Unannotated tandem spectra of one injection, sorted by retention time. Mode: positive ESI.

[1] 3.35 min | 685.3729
m/z;Int.
200.101;100.0
228.136;77.4
622.023;71.4
200.139;46.3
425.178;46.3
534.283;46.1
169.093;40.7
339.161;39.1
427.229;37.7
181.060;36.7
172.108;35.1
623.027;34.5
155.083;34.3
230.120;33.9
539.269;33.9
357.200;32.9
172.069;31.9
243.108;31.9
532.262;30.2
182.089;29.9
485.231;29.7
129.065;28.7

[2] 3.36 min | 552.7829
m/z;Int.
227.069;100.0
129.102;75.7
159.076;71.9
171.074;62.8
143.117;58.3
187.071;57.7
120.080;57.0
387.158;57.0
240.133;49.9
199.074;49.1
102.054;48.9
189.085;46.8
136.073;45.1
130.103;43.8
231.098;43.3
373.140;41.3
187.104;41.0
258.107;40.5
183.145;39.2
197.123;36.5
245.075;35.4
141.062;34.4

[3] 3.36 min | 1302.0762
m/z;Int.
1302.073;100.0
844.364;97.2
244.094;42.6
845.375;37.5
326.168;36.2
454.230;24.0
239.103;22.4
366.145;21.9
213.089;21.4
476.117;19.6
669.305;18.4
529.186;18.0
568.265;17.7
1029.461;17.3
1077.055;17.3
1243.056;17.3
846.359;17.1
1293.048;17.1
981.029;16.8
1171.132;16.8
1258.386;16.8
315.135;15.9

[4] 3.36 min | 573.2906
m/z;Int.
201.124;100.0
229.119;40.6
110.070;36.4
136.074;27.0
358.162;24.2
113.069;18.7
171.074;18.3
143.115;17.8
461.244;16.9
202.128;16.5
397.194;16.5
359.157;15.9
213.088;15.0
217.081;15.0
175.122;14.8
173.127;14.7
143.078;14.6
426.251;14.3
227.108;13.5
377.210;13.4
200.139;13.1
339.194;13.0

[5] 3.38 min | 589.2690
m/z;Int.
157.133;100.0
185.130;29.3
272.170;21.7
129.101;13.8
186.134;11.7
185.165;9.8
110.071;9.3
256.126;8.5
199.106;8.3
159.076;7.9
136.074;7.3
215.140;7.0
143.117;6.8
169.131;6.7
181.100;6.6
226.123;6.6
383.162;6.4
284.089;6.2
130.085;6.1
460.119;6.0
282.094;6.0
306.095;6.0

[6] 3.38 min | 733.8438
m/z;Int.
316.113;100.0
387.150;54.6
227.066;39.8
245.077;25.4
288.118;24.2
349.206;21.9
317.116;14.4
248.162;12.3
388.152;11.1
486.220;9.4
258.108;7.9
373.133;7.7
502.177;7.6
217.081;7.6
129.099;7.4
462.287;7.2
487.219;7.0
187.071;6.9
286.103;6.7
215.101;5.8
678.357;5.4
147.112;5.2

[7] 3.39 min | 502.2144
m/z;Int.
129.101;100.0
284.108;55.2
215.140;53.5
147.114;48.9
110.071;44.6
223.104;42.5
258.142;37.3
235.111;37.1
136.074;36.7
169.133;36.2
102.055;35.0
158.093;34.2
130.082;31.9
357.127;31.3
127.084;30.6
187.069;30.4
275.105;30.2
171.077;30.0
424.679;29.6
189.084;29.2
460.188;29.2
170.063;29.0

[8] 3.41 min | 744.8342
m/z;Int.
744.835;100.0
316.111;58.5
130.086;25.2
387.153;20.5
248.158;17.6
258.145;17.5
129.101;16.7
249.158;15.4
227.065;13.7
298.138;13.5
212.100;13.0
718.819;12.7
244.093;12.5
388.149;12.5
413.182;12.5
213.090;12.3
371.192;12.2
735.808;12.1
159.118;11.9
187.070;11.9
245.076;11.9
147.112;11.6

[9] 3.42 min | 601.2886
m/z;Int.
201.124;100.0
145.094;35.1
442.276;31.6
202.124;22.1
229.120;20.9
572.314;19.0
316.115;18.6
272.181;17.8
387.146;17.8
183.074;17.6
136.078;17.0
173.093;15.7
156.102;15.0
129.103;14.7
255.143;14.4
425.245;14.1
110.068;13.8
426.249;12.7
469.313;12.7
183.152;12.2
281.161;11.7
101.071;11.6

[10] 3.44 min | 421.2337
m/z;Int.
183.149;100.0
129.100;75.1
259.141;75.0
169.095;72.0
136.074;71.8
185.127;71.4
141.101;68.7
227.175;62.3
175.117;60.6
130.087;52.4
298.214;46.7
157.132;41.3
237.122;40.2
157.058;35.8
217.084;35.8
143.116;34.7
155.083;34.7
158.091;31.0
355.195;31.0
102.053;30.1
286.140;30.1
199.070;28.8

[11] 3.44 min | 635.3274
m/z;Int.
199.180;100.0
136.073;52.4
129.103;51.2
227.173;42.4
272.171;42.3
110.068;25.8
315.169;25.5
102.052;22.0
141.102;21.7
331.158;21.7
159.080;21.2
137.077;19.4
226.120;18.9
351.169;18.9
130.085;18.6
273.170;18.6
446.226;18.5
155.081;17.7
177.075;17.7
360.153;17.7
503.764;17.4
169.097;17.3

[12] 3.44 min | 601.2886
m/z;Int.
201.122;100.0
442.277;43.5
482.316;40.1
175.119;34.5
129.100;34.4
187.138;25.6
241.087;25.0
173.129;24.0
155.080;22.6
226.115;22.6
520.705;21.4
215.107;20.9
147.113;20.7
173.090;20.7
287.097;20.7
255.140;20.4
345.171;20.4
302.133;20.2
145.097;19.9
212.101;19.9
187.067;19.3
312.150;19.2

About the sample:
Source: Mus musculus
MS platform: maXis
Study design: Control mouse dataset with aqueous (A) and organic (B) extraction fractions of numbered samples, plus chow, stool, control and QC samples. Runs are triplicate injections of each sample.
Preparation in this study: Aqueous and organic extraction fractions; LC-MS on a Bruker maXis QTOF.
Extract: aqueous
Dataset: Mouse dataset
Keywords: Mouse
